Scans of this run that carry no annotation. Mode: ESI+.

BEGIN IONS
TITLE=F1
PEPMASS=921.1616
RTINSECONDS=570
87.0414 195
117.0898 999
157.1249 271
175.1327 803
215.1455 456
233.1732 276
245.9373 170
273.1857 371
302.2064 373
505.3389 214
545.3671 180
621.4120 168
677.9721 216
679.4644 226
789.9908 173
795.5432 255
917.1243 298
917.6231 379
END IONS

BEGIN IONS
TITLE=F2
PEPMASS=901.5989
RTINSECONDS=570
81.0290 14
87.0440 118
117.0902 34
200.1198 14
203.1288 18
258.1654 14
823.5404 16
842.5848 20
849.5652 16
878.6017 68
879.1019 69
879.6001 34
897.6472 23
898.1523 20
899.1197 203
899.6230 274
899.9466 26
901.6009 999
END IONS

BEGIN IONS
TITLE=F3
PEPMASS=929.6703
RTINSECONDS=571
99.0821 136
117.0901 198
175.1343 202
233.1727 178
389.2637 129
505.3293 252
563.3758 297
621.4235 208
622.4226 168
679.4530 308
738.4977 144
763.5837 140
795.5418 223
845.0875 139
853.5838 176
926.6954 207
927.6766 179
929.6710 999
END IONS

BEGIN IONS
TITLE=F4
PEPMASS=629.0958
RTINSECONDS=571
117.0922 57
186.1226 43
215.1453 53
244.1667 41
247.8300 31
267.1792 57
273.1867 34
305.8718 53
447.2903 29
563.3873 27
621.4345 33
622.4249 35
625.4996 191
626.5022 149
627.1084 53
627.4625 44
627.5015 47
629.0980 999
END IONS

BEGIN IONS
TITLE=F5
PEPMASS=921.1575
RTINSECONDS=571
99.0807 185
101.0954 246
117.0904 999
159.1389 179
175.1318 374
186.1250 307
215.1448 267
233.1751 410
244.1639 309
273.1864 439
302.2093 335
331.2097 213
447.2940 284
621.4180 304
679.4686 238
737.5042 237
789.9846 250
917.1269 261
END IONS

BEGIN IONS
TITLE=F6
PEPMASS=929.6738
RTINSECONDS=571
117.0925 242
175.1337 122
371.2373 113
389.2523 97
447.2832 98
448.2922 113
505.3347 182
563.3818 215
621.4137 245
679.4576 149
737.4951 193
795.5421 291
796.5463 135
853.5767 129
927.1945 135
927.6890 99
928.1593 181
929.6712 999
END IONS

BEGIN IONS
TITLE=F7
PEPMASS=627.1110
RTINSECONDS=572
99.0809 73
117.0904 102
186.1248 97
233.1762 78
247.8274 112
248.1696 66
267.1744 121
273.1853 85
305.8682 61
317.1723 160
325.2258 68
389.2501 110
438.2907 76
447.2925 87
545.3665 66
621.4229 84
625.4023 79
625.5025 999
END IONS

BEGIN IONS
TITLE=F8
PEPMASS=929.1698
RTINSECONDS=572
99.0804 226
117.0905 289
175.1329 252
389.2510 218
447.2937 267
505.3384 337
563.3780 326
621.4204 566
622.4128 145
679.4604 271
737.5097 196
795.5385 190
796.5479 170
853.5874 185
911.6292 170
926.6741 152
927.1830 151
929.1711 999
END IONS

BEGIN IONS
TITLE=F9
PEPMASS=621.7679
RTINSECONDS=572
81.0323 435
117.0929 592
157.1086 211
175.1341 394
227.2021 389
233.1760 276
247.8280 389
255.1588 209
273.1863 435
302.2122 288
305.8725 209
389.2495 252
429.2858 209
447.2969 273
496.3347 283
573.3561 227
619.3642 999
619.4410 530
END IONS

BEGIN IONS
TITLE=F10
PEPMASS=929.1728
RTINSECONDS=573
99.0812 73
117.0908 131
175.1325 92
273.1799 81
331.2200 62
389.2434 63
447.2972 92
505.3314 108
563.3773 65
621.4159 107
679.4622 121
737.5002 145
795.5493 105
796.5522 74
853.5886 92
926.6812 62
927.1820 80
929.1696 999
END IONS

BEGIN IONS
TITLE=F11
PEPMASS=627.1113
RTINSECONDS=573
99.0815 82
117.0902 128
175.1315 79
186.1247 146
233.1754 89
244.1655 73
248.1676 92
267.1764 83
273.1847 71
286.8548 63
317.1739 586
331.2110 84
389.2506 91
438.2838 84
447.2958 142
504.3193 66
622.4238 87
625.5013 999
END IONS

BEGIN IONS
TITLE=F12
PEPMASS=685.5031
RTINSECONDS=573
87.0448 49
190.9018 58
337.0938 47
362.2378 40
366.1434 44
401.2300 999
402.2330 169
411.3570 59
414.2949 38
625.3718 91
628.7518 43
629.0969 70
629.4398 57
682.1050 44
682.5712 40
683.4783 68
683.5463 59
685.5014 794
END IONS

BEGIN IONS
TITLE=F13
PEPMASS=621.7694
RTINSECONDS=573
81.0318 223
117.0912 480
175.1317 184
186.1235 165
227.1983 292
228.8185 186
247.8272 335
267.1674 209
273.1889 324
286.8621 184
313.2013 218
380.2413 246
389.2563 317
447.2885 207
505.3350 181
524.3333 177
619.3729 999
619.4420 544
END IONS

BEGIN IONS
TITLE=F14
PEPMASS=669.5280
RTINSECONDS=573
87.0431 22
295.2056 20
301.2034 20
325.1978 28
365.1314 59
383.2238 20
474.2901 21
478.3068 18
568.5120 21
651.5937 28
666.2188 36
666.7844 18
666.9413 31
666.9776 29
667.4601 25
667.5342 20
667.9462 43
669.5273 999
END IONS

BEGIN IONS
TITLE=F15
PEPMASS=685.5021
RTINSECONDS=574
87.0443 60
384.3253 55
386.3402 96
399.2136 122
401.2267 999
402.2357 244
403.2331 95
457.1999 52
513.2557 52
569.3370 60
625.3818 70
628.7704 71
629.0919 57
629.4291 71
629.7640 75
683.4971 106
683.5148 105
685.5012 749
END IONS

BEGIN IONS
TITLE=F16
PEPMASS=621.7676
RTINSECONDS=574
81.0320 538
117.0920 465
157.1029 193
186.1224 225
227.2006 554
233.1775 242
244.1765 211
247.8310 238
273.1935 489
389.2556 227
409.2621 256
411.3602 183
447.2905 286
503.3177 193
505.3400 191
563.3813 187
619.3698 999
619.4437 335
END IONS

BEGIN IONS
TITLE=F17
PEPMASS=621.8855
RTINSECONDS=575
117.1129 699
175.1647 599
215.1878 395
227.2420 382
233.2196 365
244.2123 313
247.8777 634
267.2253 259
273.2379 595
389.3262 384
409.3466 276
438.3692 313
447.3785 619
467.3972 313
505.4315 515
618.8549 261
619.4875 999
619.5562 510
END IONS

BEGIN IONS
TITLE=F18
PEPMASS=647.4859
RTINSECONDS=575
81.0472 28
115.0975 30
145.1253 33
186.1557 35
227.2397 32
303.2561 28
315.2149 40
337.1681 999
338.1729 118
361.2652 59
361.3052 54
380.2192 29
458.0577 33
546.4851 31
644.6240 59
645.4538 29
645.6060 138
647.4902 389
END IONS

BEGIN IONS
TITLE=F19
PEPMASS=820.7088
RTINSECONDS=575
99.0987 135
101.0880 145
157.1500 636
235.2090 169
764.3380 145
764.6730 268
765.0052 140
797.7001 206
798.2181 128
816.7255 142
816.7817 192
817.2162 157
817.7289 278
817.7897 285
818.2294 683
818.7351 593
819.0690 197
820.7193 999
END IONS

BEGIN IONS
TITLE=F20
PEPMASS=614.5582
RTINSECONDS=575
81.0849 212
87.0601 506
101.1143 248
117.1126 999
137.1298 271
175.1673 389
195.1876 193
215.2003 242
233.2151 389
293.2558 189
302.2691 180
505.4311 222
563.4821 222
611.5066 473
611.5966 215
612.0140 424
612.5125 271
613.0197 242
END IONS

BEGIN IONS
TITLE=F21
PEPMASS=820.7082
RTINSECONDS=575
117.1146 88
157.1508 75
175.1661 92
215.2068 55
233.2175 50
291.2720 51
337.1744 41
338.1754 50
764.3393 108
764.6736 152
765.0007 66
797.7074 44
816.7227 90
816.7744 79
817.7267 120
818.2303 212
818.7363 285
820.7105 999
END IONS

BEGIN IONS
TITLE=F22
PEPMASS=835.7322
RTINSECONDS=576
99.0990 237
117.1134 531
157.1525 268
175.1660 260
267.2269 292
305.9325 334
325.2798 279
409.3444 255
467.3993 276
496.4290 268
612.5296 258
621.5323 284
784.0094 242
795.6778 260
831.7256 258
832.7573 226
833.7172 258
835.7341 999
END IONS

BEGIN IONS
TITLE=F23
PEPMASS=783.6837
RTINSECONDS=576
81.0459 76
87.0600 155
157.1516 77
175.1677 124
233.2195 82
447.3745 115
487.4151 85
501.3749 116
502.3894 78
554.4745 107
779.6676 101
779.7907 82
780.7082 116
780.7730 80
781.3505 120
781.6923 251
782.0234 213
783.6852 999
END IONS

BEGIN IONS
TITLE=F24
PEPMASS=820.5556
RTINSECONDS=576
87.0439 57
99.0844 74
115.0742 50
117.0905 83
157.1215 178
175.1324 102
206.1397 69
337.1083 52
429.2974 54
764.1870 73
764.5288 93
764.8679 91
797.5455 125
816.5776 81
817.6009 151
818.0821 289
818.5801 483
820.5569 999
END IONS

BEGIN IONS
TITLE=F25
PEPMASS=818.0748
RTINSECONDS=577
99.0791 133
157.1215 314
267.1781 99
291.2175 133
337.1011 79
481.3141 77
764.1951 294
764.5348 175
764.8545 157
765.1883 91
798.0603 215
814.5357 628
815.0408 736
815.5660 999
815.6710 121
816.0616 537
816.5674 365
818.0862 617
END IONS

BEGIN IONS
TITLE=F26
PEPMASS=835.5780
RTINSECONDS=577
81.0704 125
87.0443 223
99.0802 107
117.0903 182
157.1012 103
215.1420 138
325.2156 160
409.7648 104
496.3265 149
583.3989 195
641.4402 158
737.5097 133
783.2001 130
795.5507 154
796.5511 100
831.6475 117
833.6086 262
835.5789 999
END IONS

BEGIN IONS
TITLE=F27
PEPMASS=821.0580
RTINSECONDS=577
99.0822 66
117.0878 52
157.1257 124
175.1330 85
211.0932 49
235.1564 63
337.1017 71
764.5234 92
764.8575 104
768.5417 65
798.0568 84
798.5579 52
817.5927 122
817.6572 47
818.0803 217
818.5788 257
819.0924 102
821.0558 999
END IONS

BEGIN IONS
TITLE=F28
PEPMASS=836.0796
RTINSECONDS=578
87.0465 119
99.0801 146
101.0975 248
117.0905 211
175.1341 218
293.2056 137
409.2691 149
438.3007 167
496.3326 175
496.8287 129
525.8540 117
554.3809 124
737.5092 141
783.1854 146
783.5131 127
833.6039 179
834.0930 145
836.0772 999
END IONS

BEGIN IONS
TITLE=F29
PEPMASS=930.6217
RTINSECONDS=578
87.0440 103
117.0900 51
175.1332 58
203.1289 56
447.2909 46
563.3765 77
621.4249 55
680.4658 36
795.5457 86
907.6282 81
908.1144 69
908.6215 62
909.1199 36
927.1841 41
927.6920 41
928.1398 237
928.6501 380
930.6227 999
END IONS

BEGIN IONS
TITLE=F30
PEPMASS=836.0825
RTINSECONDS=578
87.0425 81
99.0804 90
117.0898 234
233.1786 102
351.2245 83
389.2390 81
409.2724 125
496.3315 153
505.3501 94
525.3502 119
783.1929 92
783.5282 105
783.8611 117
795.5331 90
833.1033 158
833.6292 141
834.1073 135
836.0759 999
END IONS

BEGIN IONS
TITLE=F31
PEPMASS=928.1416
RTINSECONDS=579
87.0437 999
99.0793 157
117.0919 159
175.1303 218
313.2013 192
563.3793 147
621.4186 250
679.4598 225
737.5028 157
795.5543 185
853.5844 169
907.6186 222
908.1277 477
908.6243 220
909.1227 183
925.6506 147
926.1574 187
928.1496 899
END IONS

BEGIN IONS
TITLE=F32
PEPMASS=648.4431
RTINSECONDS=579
115.0800 20
149.1318 20
186.1224 28
215.1483 26
227.2050 24
291.2216 25
337.1052 999
338.1123 159
361.2409 41
617.4611 24
645.5008 88
646.4199 29
646.4893 57
646.7800 27
646.8033 31
646.9290 31
648.4435 404
END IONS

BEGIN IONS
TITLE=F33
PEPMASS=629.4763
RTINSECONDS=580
99.0812 65
117.0900 102
186.1264 46
247.8307 34
273.1856 36
315.1584 32
317.1722 999
318.1735 245
380.2412 37
380.7456 32
505.3320 34
621.4251 30
625.5073 42
626.4986 87
627.4432 36
627.4650 45
627.5144 56
629.4714 837
END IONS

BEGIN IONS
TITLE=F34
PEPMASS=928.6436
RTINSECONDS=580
81.0319 89
87.0436 843
117.0926 180
186.1247 90
287.1844 100
389.2466 90
563.3708 176
907.6165 453
908.1152 456
908.6209 217
909.1341 112
924.0175 93
924.6061 99
925.6642 244
926.1721 99
926.6698 234
926.7214 104
928.6458 999
END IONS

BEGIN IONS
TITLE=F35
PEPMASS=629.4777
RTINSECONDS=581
87.0446 83
117.0909 85
157.1205 42
175.1350 46
186.1251 40
215.1274 36
233.1779 49
247.8274 64
267.1786 33
283.1960 31
317.1712 773
318.1761 237
345.2038 67
347.2213 46
625.5059 33
626.5058 136
627.4613 99
629.4764 999
END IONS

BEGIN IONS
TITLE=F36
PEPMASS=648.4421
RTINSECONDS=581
81.0311 40
99.0804 28
101.0929 23
115.0791 23
117.0908 61
175.1321 25
186.1264 23
215.1467 27
233.1789 27
337.1045 999
338.1086 112
339.1097 30
361.2345 53
645.4978 50
646.4299 36
646.4695 50
646.5056 42
648.4427 630
END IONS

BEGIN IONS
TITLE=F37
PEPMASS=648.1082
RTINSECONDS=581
117.0910 89
175.1361 75
177.1194 41
186.1232 96
215.1450 56
233.1752 47
244.1684 45
247.8254 58
267.1736 46
337.1038 999
338.1093 124
608.4158 47
645.4988 138
646.1284 41
646.4211 50
646.4437 61
646.4776 52
648.1071 938
END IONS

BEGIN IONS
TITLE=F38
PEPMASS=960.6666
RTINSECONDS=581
99.0825 25
117.0901 85
175.1349 37
233.1766 26
337.0954 27
561.3666 29
679.4629 25
680.4592 25
795.5430 26
853.5769 27
911.6298 35
930.9916 29
957.3099 28
957.6746 31
958.1851 90
958.6074 25
958.6923 189
960.6669 999
END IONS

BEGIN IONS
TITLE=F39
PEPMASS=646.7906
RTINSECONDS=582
117.0900 92
156.0965 48
215.1431 48
233.1748 47
244.1699 79
267.1726 87
302.7050 47
331.2143 70
337.1053 999
338.1134 120
344.9001 52
361.2456 67
389.2500 60
505.3418 62
563.3741 54
643.4672 65
644.4540 91
646.7955 58
END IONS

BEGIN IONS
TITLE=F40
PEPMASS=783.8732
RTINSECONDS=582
81.0310 74
87.0432 148
99.0823 120
117.0896 126
175.1355 77
364.2392 62
445.2386 70
447.2981 67
467.3068 71
525.3475 95
621.4189 67
679.4591 68
737.4929 90
781.2148 97
781.5384 101
781.8898 181
782.2327 186
783.8718 999
END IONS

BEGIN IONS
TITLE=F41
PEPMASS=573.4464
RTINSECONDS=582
109.1022 80
117.0933 86
227.1950 70
233.1154 505
234.1143 168
261.1038 68
291.1935 127
319.1843 66
337.1002 84
435.3534 66
552.5117 74
570.3165 70
570.4628 88
571.3898 109
571.4106 111
571.4560 74
571.5386 103
573.4458 999
END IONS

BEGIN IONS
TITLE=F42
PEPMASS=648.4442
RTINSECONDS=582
81.0309 65
115.0740 25
117.0914 66
175.1314 27
186.1266 40
215.1444 56
244.1656 30
247.8284 31
273.1837 54
337.1039 806
338.1099 116
438.2885 28
608.4238 34
641.1121 37
645.4734 25
646.4601 31
646.7806 26
648.4442 999
END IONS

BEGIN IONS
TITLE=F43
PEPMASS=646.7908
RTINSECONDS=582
81.0321 114
117.0927 207
157.1219 81
175.1340 166
186.1227 126
233.1491 87
244.1624 154
247.8316 102
267.1817 121
273.1868 129
325.2180 79
337.1021 999
338.1060 207
389.2507 195
437.2738 87
608.4225 96
621.4175 119
643.4852 126
END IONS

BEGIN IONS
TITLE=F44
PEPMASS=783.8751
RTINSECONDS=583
87.0451 75
101.0966 51
117.0904 58
345.2265 40
364.2542 46
380.2484 56
409.2701 38
417.2522 40
496.3288 52
583.8983 55
679.4642 42
780.5642 47
781.2070 116
781.5353 104
781.6093 55
781.8809 183
782.2263 142
783.8736 999
END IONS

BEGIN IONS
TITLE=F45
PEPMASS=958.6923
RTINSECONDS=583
101.0948 150
117.0887 158
175.1330 308
337.1072 145
505.3310 217
563.3785 270
621.4231 262
679.4479 163
792.5612 174
795.5316 212
955.6005 153
955.6660 348
955.7171 356
956.2017 321
956.6541 177
956.7017 182
957.1895 225
958.6950 999
END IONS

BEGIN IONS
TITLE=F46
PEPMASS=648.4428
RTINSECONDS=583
81.0318 26
99.0802 31
117.0918 43
175.1344 25
186.1254 52
215.1463 44
233.1739 37
244.1622 53
247.8318 38
267.1783 26
286.8626 27
305.8713 30
337.1055 630
338.1079 131
645.4875 29
646.4482 64
646.7902 46
648.4428 999
END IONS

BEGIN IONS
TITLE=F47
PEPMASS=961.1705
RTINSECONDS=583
117.0935 28
157.1039 18
175.1342 33
233.1599 14
337.1013 13
505.3340 14
621.4124 27
737.4929 22
795.5455 23
911.6282 19
957.1430 12
957.6706 41
958.1869 75
958.6891 100
959.1139 14
959.2029 69
959.6629 128
961.1724 999
END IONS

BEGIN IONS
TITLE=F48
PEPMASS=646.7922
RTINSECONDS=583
117.0906 155
175.1352 123
206.1372 54
247.8272 78
267.1781 71
286.8615 65
302.2107 71
325.2157 56
337.0591 63
337.1048 999
338.1065 75
389.2534 59
409.2733 58
447.2885 82
505.3308 84
621.4241 94
643.4830 79
646.7991 76
END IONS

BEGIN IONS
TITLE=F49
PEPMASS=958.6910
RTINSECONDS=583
117.0923 226
157.1042 142
233.1775 262
313.2012 123
337.1025 127
447.2900 260
505.3299 316
563.3792 344
622.4045 129
679.4617 165
737.5125 232
795.5399 159
796.5463 176
873.5875 137
911.6341 305
956.2052 140
957.1486 150
958.6920 999
END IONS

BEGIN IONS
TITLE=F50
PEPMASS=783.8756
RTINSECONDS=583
87.0442 74
99.0815 59
115.0743 32
117.0903 47
175.1329 48
186.1246 59
447.2911 40
496.3259 73
525.3512 36
563.3738 39
621.4171 37
679.4606 47
780.5938 37
781.1978 117
781.5427 109
781.8827 155
782.2173 143
783.8758 999
END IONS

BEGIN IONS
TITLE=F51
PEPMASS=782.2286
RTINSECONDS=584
81.0323 349
87.0444 387
117.0917 593
157.1205 395
175.1314 345
371.2433 298
389.2606 321
438.2990 469
447.2975 391
467.3059 352
496.3330 457
525.3436 302
621.4077 321
737.5134 341
779.5173 426
779.5527 519
780.5343 593
782.2309 999
END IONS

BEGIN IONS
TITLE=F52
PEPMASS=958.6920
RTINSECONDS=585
99.0799 152
117.0902 153
175.1295 140
447.3004 153
505.3253 108
563.3894 117
621.4249 175
679.4567 192
737.4874 115
795.5448 201
853.5794 188
872.5920 101
911.6279 123
950.1780 109
955.7028 297
956.7078 117
957.1647 108
958.6855 999
END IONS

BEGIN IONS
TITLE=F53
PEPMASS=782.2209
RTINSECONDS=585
87.0439 802
99.0814 513
117.0911 445
215.1443 380
447.2878 417
467.8134 550
525.3571 733
563.3847 445
679.4557 522
737.4979 509
778.5544 335
778.8636 380
779.5135 821
779.5741 628
780.2347 587
780.4957 390
780.5684 486
782.2192 999
END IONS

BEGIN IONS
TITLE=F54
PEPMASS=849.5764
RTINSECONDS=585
87.0460 122
101.0688 62
117.0906 58
233.1817 70
337.1022 70
682.5527 71
805.5326 136
826.5703 99
827.0809 115
845.5922 156
846.5875 140
846.6407 65
846.9085 109
847.0917 151
847.2559 71
847.5991 321
847.9105 58
849.5755 999
END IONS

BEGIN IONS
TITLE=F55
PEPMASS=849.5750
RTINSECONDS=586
87.0436 151
99.0813 87
131.0303 58
157.1245 62
175.1334 97
177.1284 73
233.1759 103
529.3383 58
603.4325 57
826.5729 70
827.0694 143
845.0866 172
845.6104 105
846.0709 77
846.5988 168
847.0873 291
847.6009 425
849.5745 999
END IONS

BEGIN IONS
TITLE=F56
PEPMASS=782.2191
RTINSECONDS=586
87.0449 344
99.0800 247
101.0699 294
117.0880 394
175.1362 284
305.8695 334
389.2518 324
438.2917 371
467.3092 571
496.3371 408
679.4620 217
737.4965 311
779.5153 287
779.5624 271
780.2469 277
780.5146 321
780.5751 384
782.2255 999
END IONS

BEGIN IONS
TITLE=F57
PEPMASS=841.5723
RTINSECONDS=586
99.0799 94
157.1218 64
337.1035 97
409.2700 67
438.2858 88
467.3057 73
677.5217 78
783.5272 131
783.8652 159
784.2055 103
784.5301 155
784.8816 80
795.5511 77
837.5766 66
838.6066 105
839.8726 68
839.9277 253
841.5811 999
END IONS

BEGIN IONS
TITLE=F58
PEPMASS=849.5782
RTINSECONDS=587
99.0803 58
157.1221 77
337.0981 40
371.2384 40
776.5314 48
805.5399 40
826.5693 85
827.0618 103
827.5784 68
845.0776 63
845.5831 131
845.6513 50
846.6078 108
847.0992 236
847.4731 44
847.6018 223
848.0097 43
849.5753 999
END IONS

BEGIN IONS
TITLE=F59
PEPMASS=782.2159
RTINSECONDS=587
81.0331 552
87.0415 575
99.0795 938
117.0898 865
175.1378 497
389.2509 815
438.2848 430
447.2916 837
467.3097 787
525.3583 525
554.8722 435
563.3931 452
621.4163 424
677.4548 430
679.4641 687
737.5076 770
779.5609 642
780.5695 999
END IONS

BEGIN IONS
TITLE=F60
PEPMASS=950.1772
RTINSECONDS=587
87.0449 266
101.0945 269
117.0913 999
175.1313 430
215.1422 367
233.1713 304
244.1689 329
273.1881 492
302.2109 291
302.7076 251
331.2264 386
505.3338 274
621.4131 309
679.4710 243
737.5012 239
795.5414 306
853.5810 288
946.1493 246
END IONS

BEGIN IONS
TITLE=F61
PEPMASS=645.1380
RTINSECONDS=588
81.0304 399
99.0812 326
115.0741 287
117.0902 999
186.1270 484
233.1744 360
247.8281 298
267.1780 373
305.8710 543
389.2496 531
438.2864 404
447.2933 546
467.3036 344
505.3364 658
563.3757 567
621.4235 637
641.4319 417
643.4889 502
END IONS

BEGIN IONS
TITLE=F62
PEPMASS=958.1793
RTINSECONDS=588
87.0437 134
117.0903 202
175.1366 95
505.3312 117
563.3727 110
621.4193 119
679.4597 186
737.5048 163
795.5503 90
853.5812 77
911.6326 80
936.6393 114
937.1283 118
937.6382 114
955.6755 95
955.7199 115
956.2258 90
958.1810 999
END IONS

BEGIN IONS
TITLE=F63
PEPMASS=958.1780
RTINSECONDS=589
87.0433 247
117.0882 92
175.1320 68
447.3006 92
563.3717 93
621.4251 133
679.4553 126
737.5050 106
795.5415 156
853.5717 72
936.6436 101
937.1377 189
954.6926 140
955.1785 104
955.6498 72
955.7020 129
956.1860 70
958.1841 999
END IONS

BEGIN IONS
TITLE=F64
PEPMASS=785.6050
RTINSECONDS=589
87.0442 42
99.0792 28
438.2850 30
445.2286 38
467.3084 39
496.3306 44
525.3575 57
781.5704 36
781.8818 54
782.2272 99
782.5491 84
782.8595 96
783.1967 117
783.5391 874
783.6390 40
783.7277 28
783.8754 999
785.6114 143
END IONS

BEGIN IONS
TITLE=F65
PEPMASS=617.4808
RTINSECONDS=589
87.0508 313
145.0763 224
159.1098 239
181.0848 291
248.8235 224
259.1704 261
283.2787 239
333.2021 999
334.2038 425
335.1494 254
337.1059 395
596.4670 276
614.4039 224
614.4737 440
615.4200 313
615.4648 388
615.4980 373
615.5781 790
END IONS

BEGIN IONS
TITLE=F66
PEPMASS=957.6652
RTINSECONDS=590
81.0318 181
87.0444 547
117.0902 381
175.1333 153
203.1258 250
233.1731 247
505.3358 259
563.3871 181
737.5020 201
795.5402 269
796.5394 221
936.6431 576
937.1473 311
937.6425 332
954.6842 296
955.1824 222
955.6935 315
957.6625 999
END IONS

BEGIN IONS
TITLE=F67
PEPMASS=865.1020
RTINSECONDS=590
149.0995 64
175.1384 67
255.2252 84
786.0494 73
842.2594 97
860.2619 70
860.9100 256
861.2345 91
861.2997 73
861.5806 117
861.6260 108
861.9318 120
862.1191 167
862.5540 92
862.6202 128
863.1245 186
863.5703 183
865.1072 999
END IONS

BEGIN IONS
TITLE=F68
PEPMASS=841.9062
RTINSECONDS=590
87.0446 50
99.0782 83
206.1364 48
409.2637 48
583.3964 49
677.5195 100
678.5147 57
783.5416 85
783.8668 78
784.2122 130
785.2278 54
838.5805 61
838.6410 101
839.5908 53
839.6531 57
839.9250 142
840.2579 198
841.9160 999
END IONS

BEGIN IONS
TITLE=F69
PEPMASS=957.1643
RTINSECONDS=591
87.0449 911
117.0936 236
157.1172 139
203.1273 147
233.1734 173
447.2921 172
505.3297 184
563.3743 257
621.4164 235
679.4598 247
737.4953 145
853.5845 217
936.6352 432
937.1358 350
937.6525 192
938.1559 172
954.6874 148
957.1611 999
END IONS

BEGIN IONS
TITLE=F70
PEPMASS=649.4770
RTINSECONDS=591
87.0455 56
117.0920 102
211.0981 56
215.1412 49
247.8271 59
267.1753 55
337.1041 999
338.1068 208
389.2520 61
438.2855 58
447.2886 47
496.3310 58
496.8303 42
505.3363 47
563.3728 70
647.4260 340
647.7611 288
647.9271 42
END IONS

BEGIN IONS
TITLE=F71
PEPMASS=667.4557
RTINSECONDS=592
87.0429 134
115.0740 91
117.0921 97
157.1092 91
173.9641 97
186.1223 103
257.1699 85
307.6975 83
325.1989 116
379.2333 97
648.4372 99
663.7136 109
664.4305 85
664.4794 215
665.1297 177
665.4738 122
665.5232 112
667.4550 999
END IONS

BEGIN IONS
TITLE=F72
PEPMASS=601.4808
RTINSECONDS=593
90.0672 109
242.2698 91
261.1451 566
262.1577 209
286.0826 91
291.1227 91
331.2258 97
337.0981 106
344.2220 94
365.1292 186
467.2291 100
584.7604 147
598.1647 112
598.4479 171
599.4191 130
599.4628 171
599.5366 139
601.4764 999
END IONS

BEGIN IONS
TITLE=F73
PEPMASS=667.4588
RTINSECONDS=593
81.0277 69
117.0898 77
175.1344 67
186.1264 63
267.1757 45
273.1840 41
291.2147 48
306.2042 42
325.2048 39
337.1045 52
563.3678 60
603.4192 56
664.4628 45
664.5029 39
665.1394 67
665.4783 64
665.7943 51
667.4598 999
END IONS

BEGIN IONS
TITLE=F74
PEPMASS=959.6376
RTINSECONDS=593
87.0448 84
117.0894 27
157.1248 28
175.1326 35
505.3397 36
737.4974 37
853.5853 29
874.1010 28
936.6390 171
937.1435 114
937.6467 48
956.2232 28
956.9754 28
957.1647 248
957.6633 221
957.9829 28
958.0937 31
959.6431 999
END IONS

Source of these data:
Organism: Homo sapiens
Acquired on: maXis
Study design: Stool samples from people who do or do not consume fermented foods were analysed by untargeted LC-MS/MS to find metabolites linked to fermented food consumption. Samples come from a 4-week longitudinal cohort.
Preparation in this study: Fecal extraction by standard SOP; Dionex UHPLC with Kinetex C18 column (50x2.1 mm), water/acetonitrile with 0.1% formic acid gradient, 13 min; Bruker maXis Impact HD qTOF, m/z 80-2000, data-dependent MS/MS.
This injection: material: feces
Data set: Danone fermentation study
Keywords: fecal, fermentation, fermented foods
